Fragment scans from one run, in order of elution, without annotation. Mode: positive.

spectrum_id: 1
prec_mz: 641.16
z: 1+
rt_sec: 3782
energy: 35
mz: [227.22, 251.51, 265.00, 269.22, 270.86, 283.02, 297.02, 313.26, 314.14, 318.32, 337.47, 375.01, 381.46, 446.15, 447.37, 448.37, 484.94, 490.46, 523.01, 548.26, 551.71, 565.56, 579.98, 581.43, 583.45, 587.06, 595.48, 597.66, 599.55, 605.08, 605.88, 609.32, 615.91, 622.28, 623.07, 623.70]
ab: [11, 13, 11, 8, 12, 6, 6, 9, 8, 7, 7, 12, 12, 37, 9, 8, 15, 10, 14, 12, 27, 12, 8, 13, 10, 15, 9, 13, 9, 65, 13, 56, 17, 100, 79, 13]

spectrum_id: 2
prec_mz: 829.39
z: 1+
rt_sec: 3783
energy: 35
mz: [250.15, 251.19, 265.05, 291.23, 292.18, 293.11, 293.94, 310.39, 338.21, 339.16, 355.34, 356.12, 357.09, 438.33, 439.29, 456.94, 474.21, 475.31, 483.30, 484.30, 500.07, 501.24, 559.00, 594.40, 602.29, 603.14, 619.22, 620.21, 629.50, 667.20, 723.35, 724.42, 748.01, 798.47, 811.41, 812.55]
ab: [100, 13, 4, 24, 11, 32, 4, 8, 9, 3, 11, 21, 8, 3, 4, 8, 64, 14, 8, 5, 15, 7, 3, 3, 6, 7, 91, 74, 3, 2, 46, 34, 3, 3, 15, 25]

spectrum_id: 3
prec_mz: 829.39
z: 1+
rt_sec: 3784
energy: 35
mz: [250.16, 265.02, 291.07, 293.12, 309.20, 310.07, 338.17, 355.13, 356.14, 474.22, 483.46, 500.23, 601.73, 602.36, 619.20, 723.24, 732.70, 767.82, 811.34]
ab: [45, 6, 23, 20, 3, 2, 6, 4, 12, 40, 3, 11, 2, 14, 100, 41, 2, 3, 21]

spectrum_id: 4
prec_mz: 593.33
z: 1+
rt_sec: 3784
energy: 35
mz: [189.29, 213.13, 253.25, 275.23, 279.23, 281.45, 283.38, 285.15, 295.44, 303.22, 309.32, 313.17, 329.52, 347.01, 351.21, 355.60, 369.18, 395.27, 407.24, 409.16, 413.18, 431.25, 460.34, 482.33, 489.13, 505.36, 519.12, 521.27, 531.26, 539.22, 549.28, 554.39, 557.25, 565.27, 575.29, 576.54]
ab: [5, 5, 8, 6, 5, 6, 7, 8, 5, 9, 7, 7, 6, 4, 7, 4, 13, 30, 9, 6, 17, 17, 19, 11, 5, 5, 6, 6, 6, 23, 11, 9, 14, 4, 100, 4]

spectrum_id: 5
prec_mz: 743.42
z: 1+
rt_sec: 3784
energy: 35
mz: [265.20, 273.49, 284.42, 316.13, 351.23, 372.35, 373.01, 375.53, 394.63, 403.01, 404.10, 442.61, 453.21, 467.00, 529.30, 555.11, 564.34, 580.23, 581.43, 582.37, 593.45, 597.95, 633.15, 656.97, 691.05, 694.19, 700.15, 708.26, 726.19, 727.53, 743.22]
ab: [9, 31, 18, 9, 36, 9, 10, 19, 14, 43, 36, 25, 23, 29, 22, 11, 60, 14, 56, 100, 48, 16, 80, 40, 27, 12, 7, 77, 90, 36, 24]

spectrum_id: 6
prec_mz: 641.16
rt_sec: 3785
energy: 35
mz: [248.82, 257.36, 283.31, 319.06, 327.38, 336.18, 359.19, 374.83, 379.35, 419.18, 420.24, 431.31, 443.27, 453.46, 460.78, 462.57, 464.24, 488.22, 505.96, 508.53, 518.19, 525.23, 537.28, 541.84, 573.08, 574.30, 575.46, 581.28, 582.81, 587.04, 590.41, 605.17, 609.28, 622.53, 623.21, 632.00]
ab: [16, 16, 18, 13, 10, 11, 23, 26, 13, 12, 11, 23, 19, 16, 27, 42, 17, 26, 16, 14, 38, 27, 14, 11, 23, 14, 14, 19, 11, 29, 15, 92, 12, 100, 87, 49]

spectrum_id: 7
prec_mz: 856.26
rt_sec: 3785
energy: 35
mz: [252.86, 338.97, 357.03, 375.00, 392.91, 419.17, 443.08, 457.42, 460.13, 460.96, 483.06, 503.02, 519.14, 533.15, 553.25, 561.06, 569.14, 571.31, 575.39, 586.97, 605.01, 607.46, 621.32, 622.94, 640.88, 694.60, 695.24, 698.48, 713.21, 731.17, 748.94, 758.51, 784.63, 824.70, 838.37, 839.18]
ab: [3, 6, 3, 11, 10, 3, 10, 5, 6, 7, 10, 5, 13, 8, 7, 4, 32, 4, 8, 68, 100, 4, 3, 70, 30, 9, 6, 5, 5, 7, 4, 6, 12, 4, 3, 6]

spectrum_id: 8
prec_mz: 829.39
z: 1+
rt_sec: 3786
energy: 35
mz: [250.21, 265.06, 291.18, 293.02, 310.23, 338.18, 355.38, 356.13, 456.46, 473.54, 474.14, 483.31, 500.24, 602.35, 614.09, 619.17, 667.28, 723.45, 811.45]
ab: [40, 4, 23, 22, 3, 6, 6, 20, 3, 2, 32, 4, 9, 13, 2, 100, 2, 36, 9]

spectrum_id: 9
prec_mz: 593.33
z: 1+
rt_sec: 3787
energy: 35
mz: [227.04, 255.11, 257.34, 279.43, 281.08, 283.01, 284.44, 289.08, 291.06, 299.14, 301.09, 303.07, 319.36, 339.29, 357.19, 367.18, 377.30, 395.09, 413.10, 419.47, 421.03, 429.18, 431.27, 450.35, 452.02, 489.39, 501.27, 531.36, 533.46, 539.36, 543.47, 545.09, 547.52, 557.03, 575.35, 583.76]
ab: [9, 19, 11, 15, 8, 19, 10, 12, 8, 11, 16, 12, 15, 12, 11, 14, 14, 40, 43, 11, 10, 10, 34, 7, 8, 11, 12, 11, 12, 16, 7, 8, 8, 39, 100, 9]

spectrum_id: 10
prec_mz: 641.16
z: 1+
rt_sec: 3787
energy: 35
mz: [278.91, 282.92, 285.01, 295.21, 314.44, 324.99, 375.52, 378.29, 384.97, 399.41, 428.31, 447.39, 456.45, 463.49, 464.89, 477.20, 489.17, 497.56, 555.02, 561.68, 562.80, 566.46, 569.43, 571.25, 580.88, 587.03, 591.23, 597.27, 603.17, 604.47, 605.15, 620.09, 622.73, 623.53, 624.43, 625.05]
ab: [4, 11, 7, 10, 13, 5, 12, 10, 6, 14, 5, 14, 9, 5, 9, 11, 16, 6, 15, 5, 5, 9, 7, 6, 14, 22, 10, 6, 7, 6, 32, 7, 100, 16, 5, 10]

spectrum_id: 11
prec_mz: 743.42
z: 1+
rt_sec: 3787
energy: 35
mz: [208.27, 257.22, 259.06, 270.07, 355.93, 365.22, 366.38, 373.27, 416.14, 423.50, 452.66, 469.08, 497.46, 498.35, 527.88, 529.06, 541.39, 562.20, 564.52, 577.29, 580.42, 581.46, 582.23, 582.84, 609.46, 621.50, 640.37, 663.02, 664.29, 691.31, 707.78, 712.02, 726.47, 730.39]
ab: [6, 9, 10, 10, 12, 28, 10, 9, 4, 8, 16, 15, 39, 11, 38, 7, 14, 8, 16, 8, 37, 14, 23, 25, 18, 12, 4, 14, 12, 18, 20, 4, 100, 25]

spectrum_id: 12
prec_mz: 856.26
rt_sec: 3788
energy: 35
mz: [276.12, 338.95, 355.05, 357.11, 375.07, 393.01, 425.11, 443.15, 444.88, 501.05, 518.80, 519.48, 521.12, 524.80, 529.42, 536.91, 542.38, 550.64, 551.30, 553.07, 559.11, 568.70, 569.41, 586.88, 605.06, 622.80, 623.64, 640.68, 730.89, 743.79, 765.86, 767.04, 784.99, 787.35, 802.86, 837.89]
ab: [3, 4, 3, 9, 6, 4, 3, 10, 6, 4, 7, 5, 4, 4, 4, 8, 2, 6, 9, 9, 4, 4, 5, 44, 100, 66, 4, 24, 4, 3, 9, 9, 6, 3, 6, 5]

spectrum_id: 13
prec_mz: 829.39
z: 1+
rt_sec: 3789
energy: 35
mz: [250.08, 264.91, 291.12, 293.03, 310.28, 328.92, 338.28, 355.10, 356.16, 439.33, 474.22, 483.27, 500.15, 602.08, 619.27, 723.38, 797.26, 805.02, 811.35]
ab: [39, 2, 25, 12, 6, 2, 5, 5, 20, 4, 41, 4, 12, 10, 100, 28, 3, 3, 14]

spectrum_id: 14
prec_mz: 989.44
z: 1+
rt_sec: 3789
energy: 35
mz: [448.13, 477.02, 490.35, 492.27, 587.03, 613.20, 645.32, 790.42, 834.32, 866.40, 913.06, 939.31, 956.63, 957.27, 971.34]
ab: [7, 2, 3, 3, 2, 100, 19, 2, 5, 19, 7, 16, 5, 91, 2]

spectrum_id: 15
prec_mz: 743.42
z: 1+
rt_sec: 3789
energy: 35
mz: [219.09, 251.02, 254.92, 264.23, 308.26, 391.34, 418.59, 441.98, 472.30, 491.26, 510.22, 524.17, 562.53, 563.91, 566.93, 581.32, 582.53, 584.56, 586.44, 595.68, 599.52, 606.88, 620.95, 639.53, 645.58, 656.17, 658.35, 665.66, 687.59, 707.63, 725.89, 728.20, 733.63]
ab: [24, 15, 8, 58, 18, 10, 37, 10, 20, 17, 18, 45, 27, 29, 10, 77, 42, 7, 10, 11, 27, 17, 23, 42, 63, 42, 19, 30, 20, 34, 100, 33, 52]

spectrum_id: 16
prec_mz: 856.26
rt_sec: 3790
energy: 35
mz: [338.83, 351.32, 357.24, 374.66, 443.16, 461.09, 482.85, 501.16, 503.27, 509.11, 515.32, 519.56, 521.11, 537.05, 551.41, 568.97, 587.04, 604.39, 605.09, 607.35, 622.35, 623.10, 640.68, 675.98, 676.97, 693.04, 748.25, 749.18, 767.20, 776.18, 782.44, 784.79, 796.41, 809.50, 825.91, 838.16]
ab: [10, 3, 9, 6, 11, 13, 6, 6, 5, 5, 4, 5, 4, 6, 3, 19, 100, 13, 85, 6, 5, 65, 17, 4, 4, 8, 6, 4, 7, 6, 7, 9, 4, 4, 4, 3]

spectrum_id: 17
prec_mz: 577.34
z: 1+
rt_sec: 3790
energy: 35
mz: [171.15, 178.88, 181.14, 191.07, 197.38, 230.86, 233.57, 239.31, 255.14, 265.07, 283.13, 284.97, 297.61, 311.16, 341.12, 357.14, 359.15, 368.76, 377.42, 395.36, 410.27, 413.48, 416.36, 431.25, 449.36, 457.16, 467.00, 485.12, 499.05, 505.51, 518.21, 523.29, 541.19, 555.35, 559.08, 559.69]
ab: [27, 11, 8, 10, 7, 8, 10, 13, 10, 12, 10, 23, 9, 16, 15, 13, 11, 9, 14, 53, 18, 43, 7, 42, 12, 18, 9, 8, 9, 9, 10, 18, 32, 8, 100, 37]

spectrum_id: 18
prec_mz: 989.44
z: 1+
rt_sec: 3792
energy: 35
mz: [448.30, 460.26, 490.29, 522.19, 595.23, 612.73, 613.35, 645.21, 790.35, 834.32, 866.30, 913.28, 939.34, 957.23, 971.31]
ab: [6, 3, 6, 3, 3, 5, 99, 16, 3, 8, 20, 5, 10, 100, 2]

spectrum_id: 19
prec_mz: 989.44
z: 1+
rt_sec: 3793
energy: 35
mz: [448.23, 449.31, 450.31, 477.20, 490.41, 491.24, 595.36, 596.41, 613.21, 614.30, 645.20, 646.19, 791.22, 835.18, 866.10, 867.25, 914.39, 940.27, 957.43, 958.39, 972.17]
ab: [5, 6, 2, 3, 3, 2, 2, 4, 46, 68, 5, 16, 5, 7, 5, 17, 3, 11, 15, 100, 2]

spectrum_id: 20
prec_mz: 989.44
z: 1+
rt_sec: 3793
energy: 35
mz: [356.98, 360.31, 399.99, 448.23, 449.47, 450.36, 478.51, 491.16, 492.29, 596.26, 613.37, 614.37, 615.37, 619.50, 643.11, 645.42, 646.30, 647.22, 674.30, 679.40, 689.27, 796.30, 802.47, 822.49, 834.19, 866.79, 867.60, 868.40, 940.12, 941.22, 958.64, 959.38, 973.48]
ab: [3, 2, 3, 2, 5, 2, 3, 5, 4, 2, 32, 35, 52, 3, 3, 3, 13, 14, 3, 2, 3, 5, 4, 2, 9, 3, 6, 18, 2, 11, 28, 100, 6]

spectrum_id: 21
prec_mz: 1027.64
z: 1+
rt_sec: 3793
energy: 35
mz: [952.45, 996.35]
ab: [13, 100]

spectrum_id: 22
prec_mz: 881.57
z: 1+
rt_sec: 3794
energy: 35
mz: [257.30, 371.41, 407.35, 440.23, 443.40, 467.02, 470.67, 494.78, 517.56, 525.39, 530.34, 554.53, 582.57, 583.68, 603.24, 604.06, 631.74, 645.40, 665.56, 674.93, 683.45, 701.45, 719.01, 733.85, 746.71, 747.68, 807.56, 812.16, 818.53, 828.56, 837.79, 846.23, 847.34, 849.23, 862.50, 863.68]
ab: [19, 24, 11, 8, 10, 18, 29, 8, 8, 13, 19, 17, 10, 8, 8, 13, 7, 13, 7, 52, 29, 100, 38, 7, 7, 92, 27, 21, 7, 14, 7, 15, 9, 14, 23, 30]

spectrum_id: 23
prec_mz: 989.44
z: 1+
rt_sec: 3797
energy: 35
mz: [448.23, 460.26, 476.35, 490.24, 492.15, 595.37, 613.21, 645.18, 790.34, 834.41, 866.24, 913.32, 939.26, 957.21]
ab: [6, 4, 2, 3, 2, 3, 100, 18, 4, 8, 22, 4, 9, 98]

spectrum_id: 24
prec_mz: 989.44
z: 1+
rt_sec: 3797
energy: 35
mz: [448.18, 449.22, 460.21, 477.16, 490.27, 491.14, 522.35, 523.31, 596.30, 613.21, 614.24, 645.21, 646.35, 652.28, 791.35, 834.32, 835.35, 866.25, 867.27, 914.53, 922.41, 939.32, 940.34, 957.34, 958.28, 972.53]
ab: [5, 5, 4, 3, 4, 2, 3, 2, 3, 74, 75, 11, 15, 2, 4, 2, 6, 11, 23, 5, 2, 3, 9, 40, 100, 2]

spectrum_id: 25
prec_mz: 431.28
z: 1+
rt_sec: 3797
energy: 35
mz: [145.06, 149.00, 158.83, 161.01, 173.03, 177.06, 189.00, 209.18, 215.12, 225.15, 229.11, 255.13, 257.21, 265.25, 267.22, 271.27, 281.34, 283.25, 285.20, 295.36, 297.26, 301.10, 309.19, 313.24, 325.28, 327.33, 331.23, 339.29, 351.24, 367.21, 369.24, 377.32, 385.24, 395.25, 413.24, 414.49]
ab: [5, 8, 5, 4, 8, 5, 13, 4, 4, 4, 12, 13, 21, 7, 18, 6, 4, 8, 27, 4, 3, 9, 5, 9, 6, 4, 4, 7, 8, 5, 15, 21, 8, 49, 100, 4]

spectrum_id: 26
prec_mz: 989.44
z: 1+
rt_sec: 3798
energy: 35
mz: [448.06, 449.31, 450.44, 477.40, 490.17, 491.14, 492.26, 522.16, 613.25, 614.27, 615.36, 645.35, 646.18, 647.24, 792.40, 818.28, 835.24, 836.20, 866.69, 867.49, 868.39, 914.23, 915.33, 940.27, 941.53, 958.26, 959.23, 973.32]
ab: [3, 4, 2, 6, 2, 6, 2, 2, 27, 61, 52, 9, 11, 7, 4, 2, 6, 5, 4, 16, 15, 3, 10, 3, 11, 37, 100, 4]

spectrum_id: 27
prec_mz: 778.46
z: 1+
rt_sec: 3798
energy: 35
mz: [224.61, 282.99, 301.05, 348.24, 357.17, 373.22, 479.18, 527.62, 556.02, 562.31, 582.42, 600.26, 615.70, 616.38, 625.99, 633.64, 683.22, 700.19, 714.67, 735.60, 760.04, 760.66]
ab: [66, 36, 11, 32, 66, 81, 10, 31, 10, 10, 41, 57, 100, 23, 18, 19, 50, 13, 47, 38, 21, 19]

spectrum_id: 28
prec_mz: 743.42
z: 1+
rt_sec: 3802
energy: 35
mz: [211.06, 255.17, 273.35, 283.43, 289.25, 317.10, 343.13, 355.41, 391.09, 399.56, 417.17, 433.54, 435.37, 439.54, 451.22, 515.50, 535.66, 537.53, 543.54, 545.16, 560.34, 561.42, 577.39, 580.68, 581.47, 593.29, 597.22, 600.43, 639.34, 641.14, 673.31, 681.30, 689.29, 724.52, 725.33, 726.65]
ab: [9, 11, 9, 16, 23, 11, 11, 15, 10, 30, 36, 25, 23, 13, 45, 12, 11, 8, 18, 24, 10, 16, 10, 100, 23, 8, 34, 10, 17, 13, 16, 11, 12, 26, 34, 12]

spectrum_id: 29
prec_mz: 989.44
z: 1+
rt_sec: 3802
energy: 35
mz: [448.23, 449.27, 460.24, 476.34, 477.30, 490.24, 492.22, 522.32, 595.33, 613.23, 614.26, 645.24, 646.25, 790.36, 834.25, 835.38, 866.30, 867.31, 913.36, 914.39, 939.31, 940.30, 957.30, 958.39]
ab: [5, 4, 3, 3, 3, 6, 3, 3, 3, 100, 52, 16, 5, 3, 8, 3, 20, 11, 3, 2, 7, 8, 75, 62]

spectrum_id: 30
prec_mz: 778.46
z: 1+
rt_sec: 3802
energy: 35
mz: [233.07, 323.44, 539.10, 557.45, 598.44, 601.09, 632.47, 633.62, 650.42, 652.25, 706.41, 711.27, 732.10, 735.17, 742.90, 746.03, 760.15, 761.40]
ab: [40, 27, 25, 56, 40, 15, 23, 45, 100, 51, 17, 29, 33, 40, 75, 61, 65, 98]

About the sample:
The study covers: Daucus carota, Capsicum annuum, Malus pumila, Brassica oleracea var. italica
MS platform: LTQ-FT (Thermo Fisher Scientific)
Run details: isolate: KDRI2022_SE62_KP009; organism: Capsicum annuum; tissue: fruit
Project: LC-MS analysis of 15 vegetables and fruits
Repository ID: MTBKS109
